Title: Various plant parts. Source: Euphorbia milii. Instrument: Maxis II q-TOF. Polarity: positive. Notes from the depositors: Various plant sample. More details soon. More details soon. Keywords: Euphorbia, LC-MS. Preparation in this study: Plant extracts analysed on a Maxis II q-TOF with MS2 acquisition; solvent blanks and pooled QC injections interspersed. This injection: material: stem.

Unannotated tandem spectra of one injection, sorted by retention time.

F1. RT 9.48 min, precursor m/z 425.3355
# major, >15%
222.1113 / 240.1216 / 278.1734 / 296.1833
# minor, <15%
109.1003 / 149.0953 / 167.1069 / 176.1057 / 194.1167 / 212.1253 / 223.1131 / 241.1247 / 279.1764 / 297.1866 / 334.2366 / 408.3114 / 409.3181

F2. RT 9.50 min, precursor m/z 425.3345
# major, >15%
222.1110 / 240.1220 / 278.1743 / 296.1847
# minor, <15%
109.1019 / 167.1038 / 176.1043 / 194.1153 / 204.0997 / 212.1268 / 223.1137 / 241.1249 / 279.1734 / 334.2350 / 335.2434 / 408.3076 / 409.3162

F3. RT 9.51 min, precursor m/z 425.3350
# major, >15%
222.1116 / 240.1212 / 278.1726 / 296.1838
# minor, <15%
109.1004 / 148.1090 / 167.1056 / 176.1058 / 194.1164 / 195.1204 / 212.1265 / 223.1150 / 241.1233 / 279.1768 / 297.1865 / 334.2376 / 408.3081 / 409.3097

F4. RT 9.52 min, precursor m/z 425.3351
# major, >15%
222.1110 / 240.1215 / 278.1739
# minor, <15%
167.1046 / 176.1053 / 194.1157 / 212.1255 / 223.1141 / 241.1241 / 279.1769 / 296.1832 / 297.1859 / 334.2352 / 408.3081 / 409.3105

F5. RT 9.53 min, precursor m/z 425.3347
# major, >15%
194.1161 / 222.1116 / 240.1216 / 278.1736
# minor, <15%
113.1321 / 148.1128 / 167.1057 / 176.1068 / 195.1193 / 212.1270 / 223.1143 / 241.1251 / 279.1761 / 296.1841 / 297.1880 / 334.2357 / 408.3097 / 409.3127

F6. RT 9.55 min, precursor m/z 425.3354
# major, >15%
194.1163 / 222.1116 / 223.1142 / 240.1217 / 278.1736
# minor, <15%
113.1320 / 148.1126 / 166.1232 / 167.1065 / 176.1064 / 195.1219 / 212.1271 / 241.1247 / 279.1773 / 296.1846 / 297.1875 / 334.2355 / 408.3105 / 409.3109

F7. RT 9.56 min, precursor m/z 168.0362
# major, >15%
108.9998 / 124.0878 / 150.0696 / 151.0098 / 151.0904 / 168.0395
# minor, <15%
79.0583 / 82.0266 / 109.0690 / 110.0594 / 111.0585 / 121.0304 / 125.0866 / 150.0971 / 151.0680 / 152.0125

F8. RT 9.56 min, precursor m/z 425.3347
# major, >15%
222.1111 / 240.1220 / 278.1736 / 296.1847
# minor, <15%
113.1325 / 167.1054 / 176.1048 / 194.1166 / 212.1266 / 223.1141 / 241.1254 / 279.1768 / 297.1860 / 334.2353 / 408.3082 / 409.3127

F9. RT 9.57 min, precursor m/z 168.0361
# major, >15%
82.0291 / 84.9656 / 99.0766 / 107.0666 / 109.0005 / 109.0731 / 110.0594 / 125.0874 / 126.0633 / 150.0629 / 150.0946 / 151.0134 / 151.0974 / 168.0376
# minor, <15%
107.9653 / 123.0881 / 124.0803 / 127.0853 / 140.1040 / 149.9729 / 152.0492

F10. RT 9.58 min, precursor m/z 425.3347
# major, >15%
222.1113 / 240.1214 / 278.1734
# minor, <15%
113.1318 / 167.1051 / 176.1054 / 194.1164 / 212.1263 / 223.1146 / 241.1248 / 279.1757 / 296.1832 / 297.1866 / 334.2350 / 408.3098 / 409.3122

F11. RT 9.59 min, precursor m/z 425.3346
# major, >15%
222.1111 / 223.1135 / 240.1211 / 278.1726
# minor, <15%
167.1047 / 176.1061 / 194.1165 / 212.1263 / 241.1245 / 279.1762 / 296.1833 / 297.1871 / 334.2362 / 335.2376 / 408.3095 / 409.3114

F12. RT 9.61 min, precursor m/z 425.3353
# major, >15%
222.1107 / 240.1213 / 278.1726 / 296.1833 / 408.3076
# minor, <15%
113.1340 / 167.1056 / 176.1043 / 194.1156 / 212.1254 / 223.1141 / 241.1238 / 279.1768 / 297.1856 / 334.2366 / 409.3155

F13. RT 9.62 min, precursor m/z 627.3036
# major, >15%
134.0597 / 251.1803 / 253.0965 / 269.1884 / 271.1057 / 279.1718 / 297.1828 / 308.1469
# minor, <15%
120.0422 / 147.1169 / 159.0799 / 213.1251 / 229.1201 / 241.1178 / 241.1957 / 254.0992 / 255.1359 / 269.1004 / 280.1731 / 298.1856 / 309.1494 / 430.2349

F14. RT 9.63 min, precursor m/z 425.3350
# major, >15%
222.1104 / 240.1213 / 278.1724 / 408.3090
# minor, <15%
149.0964 / 167.1064 / 176.1046 / 194.1151 / 212.1259 / 223.1139 / 224.1150 / 241.1255 / 279.1754 / 296.1829 / 297.1879 / 334.2336 / 409.3079 / 425.3315

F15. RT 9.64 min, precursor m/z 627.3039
# major, >15%
134.0593 / 253.0947 / 269.1878 / 271.1071 / 279.1733 / 297.1818 / 308.1490
# minor, <15%
135.0625 / 139.1099 / 147.1150 / 159.0780 / 209.1299 / 211.1099 / 213.1255 / 229.1199 / 251.1772 / 254.0968 / 255.1353 / 269.0969 / 270.1912 / 298.1851 / 430.2411

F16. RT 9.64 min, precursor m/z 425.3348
# major, >15%
222.1105 / 240.1207 / 278.1725
# minor, <15%
113.1336 / 121.0996 / 167.1067 / 176.1081 / 194.1169 / 212.1267 / 223.1138 / 237.1111 / 241.1245 / 279.1772 / 296.1815 / 297.1844 / 334.2339 / 408.3079 / 409.3127 / 423.3166

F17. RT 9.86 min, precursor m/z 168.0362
# major, >15%
151.0130 / 168.0372
# minor, <15%
81.0699 / 82.0275 / 93.0860 / 98.0584 / 109.0028 / 109.0753 / 110.0693 / 110.0949 / 111.8728 / 121.1049 / 123.0882 / 124.0893 / 125.0763 / 139.0825 / 142.1160 / 149.0737 / 151.0558 / 151.0974 / 152.0077 / 152.0469

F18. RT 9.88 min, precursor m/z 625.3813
# major, >15%
308.1472
# minor, <15%
123.0772 / 168.0360 / 174.1285 / 177.1277 / 244.1298 / 262.1494 / 267.1690 / 280.1508 / 281.1506 / 290.1398 / 295.1646 / 313.1793 / 326.1582 / 326.1829 / 327.1625 / 404.2143 / 420.2761 / 421.2652 / 435.2473 / 438.2763 / 550.4074

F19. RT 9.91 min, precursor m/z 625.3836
# major, >15%
168.0370 / 295.1658 / 308.1462 / 326.1584
# minor, <15%
177.1318 / 217.1234 / 225.1215 / 267.1742 / 277.1589 / 280.1463 / 290.1394 / 306.1310 / 308.1836 / 309.1550 / 313.1759 / 382.2656 / 404.2188 / 420.2791 / 438.2850 / 452.2967 / 453.3055 / 623.0307

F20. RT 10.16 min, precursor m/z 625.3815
# major, >15%
125.0313 / 168.0390 / 169.0395 / 306.1403 / 308.1497 / 309.1425 / 322.1782 / 452.2981 / 515.8645
# minor, <15%
150.0509 / 155.0657 / 164.1517 / 295.1711 / 302.1400 / 307.2355 / 322.1637 / 322.1852 / 324.1650 / 391.2598 / 465.3296 / 607.4158 / 623.3840

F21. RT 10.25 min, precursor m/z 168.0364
# major, >15%
109.0654 / 125.0845 / 150.0718 / 151.0102 / 168.0374
# minor, <15%
82.0259 / 116.1067 / 121.0798 / 141.0684 / 148.1700 / 151.0390 / 151.0585 / 151.0756 / 151.0965 / 152.0072 / 159.0579

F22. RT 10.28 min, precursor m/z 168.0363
# major, >15%
125.0895 / 151.0103 / 168.0372
# minor, <15%
82.0268 / 89.0630 / 99.1383 / 107.0814 / 109.0029 / 109.0714 / 111.0462 / 114.0491 / 124.0896 / 128.0511 / 132.9077 / 133.0843 / 134.0630 / 142.0642 / 150.0659 / 150.0975 / 151.0953

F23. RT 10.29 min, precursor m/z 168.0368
# major, >15%
125.0903 / 151.0102 / 151.0942 / 168.0384
# minor, <15%
93.9147 / 107.0917 / 108.0483 / 108.9988 / 109.0631 / 110.0743 / 123.0952 / 123.1194 / 124.0852 / 126.1039 / 127.0790 / 133.0820 / 134.1021 / 149.0959 / 150.0648 / 151.0757 / 152.0203 / 152.9850

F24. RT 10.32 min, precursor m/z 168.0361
# major, >15%
125.0894 / 151.0101 / 151.0355 / 151.0942 / 152.0072 / 168.0359
# minor, <15%
81.0218 / 82.0322 / 82.9819 / 84.0446 / 111.0420 / 113.0768 / 122.0674 / 124.0845 / 126.1016 / 127.0611 / 136.9438 / 139.1028 / 141.0496 / 149.0764 / 150.0683 / 151.0635

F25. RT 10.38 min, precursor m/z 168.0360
# major, >15%
125.0820 / 150.0658 / 151.0123 / 168.0371
# minor, <15%
74.9269 / 97.0356 / 109.0691 / 109.0981 / 110.0115 / 110.0595 / 123.0838 / 124.0867 / 126.0723 / 126.0880 / 128.0193 / 130.0108 / 138.0950 / 151.0949 / 151.1463 / 152.0126

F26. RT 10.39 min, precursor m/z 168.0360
# major, >15%
151.0131 / 151.0956 / 168.0322
# minor, <15%
82.0302 / 85.0423 / 107.0482 / 109.0732 / 109.1085 / 116.1108 / 117.1111 / 119.9417 / 124.0914 / 125.0886 / 125.1166 / 126.0700 / 127.0966 / 142.1230 / 150.0484 / 150.9092 / 151.0503 / 152.0101 / 152.0959

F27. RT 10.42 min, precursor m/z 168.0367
# major, >15%
126.0651 / 151.0116 / 168.0358
# minor, <15%
97.0746 / 101.0850 / 109.0669 / 123.8568 / 125.0915 / 143.9989 / 150.0654 / 151.0435 / 151.0934 / 152.0933 / 163.2007

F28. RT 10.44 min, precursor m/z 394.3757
# major, >15%
301.2875 / 319.2982 / 336.3239
# minor, <15%
95.0855 / 97.1031 / 109.1012 / 123.1143 / 125.0932 / 128.1061 / 137.1339 / 142.1211 / 170.1497 / 175.1464 / 184.1732 / 193.1604 / 224.2002 / 226.2180 / 235.2450 / 252.2324 / 254.2446 / 320.3018 / 337.3259

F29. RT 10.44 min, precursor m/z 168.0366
# major, >15%
125.0927 / 126.0839 / 151.0107 / 151.0956 / 168.0354
# minor, <15%
83.0650 / 109.0005 / 110.0677 / 113.0321 / 122.1021 / 123.0771 / 124.0870 / 127.0564 / 150.0630 / 152.0137 / 165.1364 / 166.0880

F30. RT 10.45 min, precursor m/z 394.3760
# major, >15%
319.2972 / 336.3244
# minor, <15%
95.0833 / 97.1025 / 109.1022 / 111.1172 / 123.1156 / 135.1163 / 137.1357 / 142.1194 / 156.1363 / 170.1497 / 184.1685 / 198.1845 / 210.1832 / 212.2004 / 240.2310 / 252.2305 / 254.2461 / 301.2833 / 320.3033 / 337.3276

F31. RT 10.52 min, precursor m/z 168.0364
# major, >15%
89.0667 / 151.0125 / 151.1072 / 152.0102 / 168.0369
# minor, <15%
81.0485 / 88.9785 / 107.9716 / 108.0026 / 109.0039 / 109.0255 / 109.0670 / 122.0562 / 123.0530 / 123.0751 / 124.0889 / 125.0722 / 126.0779 / 139.0498 / 149.0665 / 152.1303 / 158.0466

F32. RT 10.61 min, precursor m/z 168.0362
# major, >15%
110.0612 / 125.0761 / 151.0113 / 151.0943 / 168.0372
# minor, <15%
86.9557 / 95.0641 / 109.0006 / 109.0708 / 124.0849 / 126.0768 / 140.0854 / 150.0729 / 153.0979

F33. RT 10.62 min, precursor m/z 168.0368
# major, >15%
126.0650 / 151.0133 / 168.0375
# minor, <15%
82.0284 / 83.0433 / 89.0721 / 92.0170 / 103.1378 / 123.1168 / 124.0813 / 125.0883 / 133.0838 / 142.1230 / 150.0605 / 151.0981 / 151.8434 / 152.0100

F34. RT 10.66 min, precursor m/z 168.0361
# major, >15%
125.0905 / 151.0120 / 151.0961 / 168.0356
# minor, <15%
89.0570 / 106.0345 / 107.0686 / 109.0647 / 109.0959 / 122.0669 / 124.9675 / 126.0654 / 127.0673 / 149.1001 / 150.0548

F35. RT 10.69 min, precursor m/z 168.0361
# major, >15%
125.0910 / 140.1205 / 151.0096 / 151.0684 / 152.0075 / 168.0394
# minor, <15%
81.0430 / 82.0247 / 91.9445 / 98.9539 / 108.9979 / 109.0897 / 123.0263 / 123.1344 / 124.0891 / 139.0729 / 150.0507 / 151.0909

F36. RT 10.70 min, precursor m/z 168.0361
# major, >15%
151.0105 / 168.0365
# minor, <15%
98.0602 / 107.9652 / 109.0398 / 109.0793 / 110.0593 / 111.0919 / 123.0506 / 123.0792 / 124.0869 / 125.0882 / 126.0543 / 126.0811 / 149.0783 / 150.0579 / 150.0897 / 151.0678 / 151.0923 / 152.0197 / 152.0443 / 152.0810

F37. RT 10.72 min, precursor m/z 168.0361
# major, >15%
151.0102 / 168.0370
# minor, <15%
71.0536 / 84.9854 / 107.0810 / 109.0004 / 109.0585 / 111.0856 / 114.0529 / 125.0898 / 126.0922 / 133.0563 / 140.1181 / 142.8252 / 148.0825 / 149.0759 / 150.0556 / 151.0718 / 151.0939 / 151.1118 / 152.0050 / 166.0777

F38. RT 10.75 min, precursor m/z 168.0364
# major, >15%
108.9980 / 109.0658 / 124.0858 / 125.0848 / 151.0130 / 151.0955 / 168.0359
# minor, <15%
82.0283 / 89.0571 / 106.0386 / 108.1285 / 112.0725 / 123.1168 / 125.0676 / 126.0699 / 126.0900 / 149.0929 / 150.0873 / 152.0075 / 152.1104 / 152.1767 / 158.8470

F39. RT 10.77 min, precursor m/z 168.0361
# major, >15%
151.0117 / 168.0362
# minor, <15%
82.0257 / 84.0443 / 89.0627 / 95.0834 / 108.0086 / 108.9237 / 110.0770 / 112.9623 / 121.0631 / 122.0647 / 125.0905 / 126.0565 / 126.8299 / 139.0964 / 150.0629 / 151.0508 / 151.0703 / 151.0923 / 153.1419

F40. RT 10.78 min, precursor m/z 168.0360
# major, >15%
125.0747 / 125.0890 / 151.0105 / 151.0957 / 168.0380
# minor, <15%
81.0770 / 97.0785 / 100.0783 / 109.0046 / 110.0197 / 124.0825 / 127.9450 / 136.8828 / 150.0737 / 152.1178

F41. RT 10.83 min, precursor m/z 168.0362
# major, >15%
89.0637 / 151.0103 / 168.0363
# minor, <15%
77.9804 / 108.9652 / 108.9984 / 109.0648 / 109.0828 / 117.0658 / 123.0242 / 123.0881 / 124.0844 / 125.0787 / 125.0943 / 126.0655 / 133.1045 / 150.0654 / 151.0983 / 156.1180

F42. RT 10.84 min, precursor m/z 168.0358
# major, >15%
125.0903 / 151.0125 / 152.0058 / 168.0356
# minor, <15%
82.0374 / 97.0766 / 109.0005 / 109.0378 / 122.0823 / 124.0825 / 125.1143 / 126.0677 / 127.0678 / 127.0853 / 132.0471 / 139.0824 / 141.0538 / 149.1051 / 150.0654 / 151.1072 / 153.0952

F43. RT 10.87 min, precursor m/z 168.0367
# major, >15%
124.0873 / 125.0899 / 126.0789 / 151.0102 / 151.1020 / 152.0141 / 168.0369
# minor, <15%
86.0718 / 109.0005 / 109.0607 / 113.0341 / 127.0091 / 149.0687 / 152.0345

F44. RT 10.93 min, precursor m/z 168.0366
# major, >15%
151.0110 / 168.0386
# minor, <15%
98.0604 / 107.0709 / 109.0753 / 109.1003 / 123.0707 / 123.1148 / 124.0849 / 125.0900 / 126.0736 / 126.1103 / 140.1019 / 141.0965 / 149.1077 / 150.0681 / 151.0852 / 152.1034

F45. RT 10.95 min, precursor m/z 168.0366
# major, >15%
124.0804 / 151.0089 / 151.0899 / 168.0355
# minor, <15%
74.0828 / 81.0484 / 108.0790 / 109.0379 / 110.0594 / 126.0768 / 135.0495 / 141.0540 / 149.0251 / 149.0737 / 150.0607

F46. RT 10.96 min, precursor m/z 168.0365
# major, >15%
151.0102 / 151.0981 / 168.0351
# minor, <15%
84.0845 / 89.0591 / 109.0068 / 111.0481 / 124.0827 / 124.1070 / 125.0893 / 126.0707 / 150.0145 / 150.0641 / 150.9362 / 152.0935

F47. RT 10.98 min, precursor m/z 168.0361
# major, >15%
108.9976 / 124.0872 / 126.0629 / 150.0647 / 151.0111
# minor, <15%
85.0442 / 90.9032 / 100.1083 / 109.0650 / 111.0481 / 112.0769 / 124.0495 / 125.0812 / 125.1101 / 127.0474 / 133.0887 / 139.1061 / 150.1339 / 151.0706 / 151.0877 / 152.0127 / 152.1059

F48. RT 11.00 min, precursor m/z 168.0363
# major, >15%
124.0887 / 151.0124 / 151.0875 / 168.0342
# minor, <15%
82.0701 / 84.0865 / 97.0652 / 107.0876 / 109.0029 / 109.0658 / 110.0598 / 123.0798 / 125.0859 / 126.0749 / 127.0858 / 133.0958 / 150.0531 / 150.1346 / 151.0514 / 151.1149 / 152.0179 / 156.1757

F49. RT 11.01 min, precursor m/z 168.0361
# major, >15%
151.0112 / 151.1010
# minor, <15%
72.0525 / 81.8882 / 82.0286 / 88.0416 / 108.9987 / 109.0381 / 109.0755 / 110.0596 / 111.0817 / 124.0851 / 125.0911 / 126.0658 / 126.1015 / 127.0699 / 127.0968 / 149.0958 / 150.0536 / 152.0157 / 153.0562 / 153.9305

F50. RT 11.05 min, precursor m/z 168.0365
# major, >15%
125.0861 / 151.0093 / 168.0351
# minor, <15%
89.0553 / 109.0068 / 109.0401 / 110.0699 / 122.0940 / 123.1170 / 124.1159 / 125.1145 / 126.0523 / 126.0768 / 127.0474 / 133.0840 / 149.1004 / 150.0632 / 150.9411 / 151.0779 / 152.0217

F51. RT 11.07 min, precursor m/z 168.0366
# major, >15%
125.0808 / 125.0849 / 151.0115 / 168.0372
# minor, <15%
76.9170 / 88.0472 / 106.0348 / 109.0813 / 123.0509 / 123.1038 / 125.1034 / 126.0925 / 128.0577 / 134.0559 / 136.0819 / 139.1131 / 150.0637 / 151.0511 / 151.0936 / 152.0093 / 152.0544

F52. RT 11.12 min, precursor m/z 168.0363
# major, >15%
124.0840 / 125.0853 / 150.0679 / 151.0114 / 151.0897 / 152.0191 / 168.0362
# minor, <15%
89.0648 / 91.0890 / 113.0724 / 125.0656 / 126.0791 / 126.1059 / 127.0945 / 151.0609 / 152.0814 / 152.1059 / 153.0315

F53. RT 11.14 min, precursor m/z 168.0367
# major, >15%
126.0688 / 151.0120 / 151.0971 / 168.0389
# minor, <15%
79.9144 / 82.0285 / 96.0435 / 96.1175 / 97.9699 / 109.0546 / 109.0982 / 110.0575 / 125.0729 / 127.0452 / 139.0944 / 150.0236 / 150.0632 / 151.0535 / 151.1293 / 152.0040 / 152.0191 / 152.1083

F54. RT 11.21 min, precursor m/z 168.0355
# major, >15%
125.0866 / 151.0108 / 151.0928 / 168.0366
# minor, <15%
71.0336 / 73.9989 / 82.0284 / 85.0276 / 89.0646 / 98.0662 / 100.0525 / 108.9984 / 110.0677 / 122.0604 / 124.0864 / 126.0790 / 128.0170 / 139.1200 / 139.9418 / 150.0679 / 151.0606 / 152.0087

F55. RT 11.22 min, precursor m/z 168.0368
# major, >15%
125.0743 / 126.0669 / 150.0637 / 151.0081 / 168.0376
# minor, <15%
89.0646 / 96.0531 / 108.0046 / 109.0026 / 123.0904 / 124.0361 / 151.0900 / 152.0665

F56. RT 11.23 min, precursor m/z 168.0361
# major, >15%
126.0676 / 151.0114 / 151.1009 / 168.0365
# minor, <15%
98.0820 / 105.0730 / 109.0067 / 110.0740 / 124.0870 / 125.0841 / 126.0924 / 127.0831 / 128.0328 / 140.8698 / 141.0893 / 151.0509 / 151.0778 / 152.0101 / 152.0444 / 152.0885

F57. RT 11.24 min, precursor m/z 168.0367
# major, >15%
82.0374 / 109.0754 / 125.0789 / 125.1009 / 126.1020 / 139.1137 / 151.0125 / 151.0989 / 168.0372
# minor, <15%
107.0523 / 109.0441 / 111.0438 / 123.1058 / 124.0848 / 126.0299 / 126.0566 / 126.1236 / 127.1011 / 141.0610 / 150.9336 / 151.0704 / 163.0687

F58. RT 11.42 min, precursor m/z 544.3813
# major, >15%
183.0638 / 185.0796 / 207.0647 / 225.0752 / 245.1010 / 281.1364 / 355.2096 / 357.2252 / 467.3354
# minor, <15%
139.0738 / 167.0689 / 226.0801 / 263.1254 / 282.1407 / 297.2060 / 299.1471 / 356.2136 / 411.2740 / 468.3385 / 469.3485 / 482.3825 / 483.3859

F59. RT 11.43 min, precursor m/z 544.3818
# major, >15%
183.0646 / 185.0797 / 225.0750 / 245.1001 / 281.1360 / 355.2101 / 357.2262 / 467.3345
# minor, <15%
139.0740 / 167.0697 / 186.0835 / 207.0636 / 226.0782 / 227.0900 / 263.1236 / 282.1396 / 285.0952 / 299.1492 / 356.2156 / 411.2703 / 468.3387 / 482.3828

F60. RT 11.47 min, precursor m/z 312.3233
# major, >15%
83.0870 / 109.0673 / 131.0831 / 132.8895 / 139.9775 / 148.0836 / 151.0091 / 153.0637 / 167.0402 / 168.0309 / 199.1440 / 229.8476 / 247.0235 / 270.2796 / 271.1649 / 304.0771 / 312.3258
# minor, <15%
100.0488 / 127.0387 / 181.0440 / 250.2439 / 294.1725

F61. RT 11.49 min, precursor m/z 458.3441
# major, >15%
157.0496 / 181.0494 / 199.0602 / 255.1220 / 256.1245 / 269.1738 / 271.1885 / 311.1853 / 312.1888 / 441.3200
# minor, <15%
109.0653 / 137.0616 / 141.0544 / 159.0650 / 182.0524 / 200.0636 / 270.1766 / 329.1954 / 367.2487 / 381.3010 / 442.3245 / 443.3318

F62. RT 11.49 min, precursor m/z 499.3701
# major, >15%
82.0323 / 95.0528 / 130.0565 / 165.0904 / 196.0594 / 203.1750 / 209.1151 / 239.0933 / 241.1133 / 242.1010 / 247.9132 / 353.2345 / 421.3483 / 422.3463 / 423.3344 / 439.3570 / 440.3592 / 459.2110 / 481.3510 / 481.3924 / 497.3482 / 497.3860

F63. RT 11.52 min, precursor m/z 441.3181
# major, >15%
181.0496 / 199.0594 / 255.1219 / 311.1808 / 423.3579
# minor, <15%
95.0882 / 109.0671 / 137.0614 / 141.0533 / 149.1284 / 153.0540 / 159.0624 / 182.0524 / 183.0600 / 217.2023 / 256.1199 / 271.1902 / 312.1893 / 424.3634 / 425.3786 / 439.3364 / 439.3636
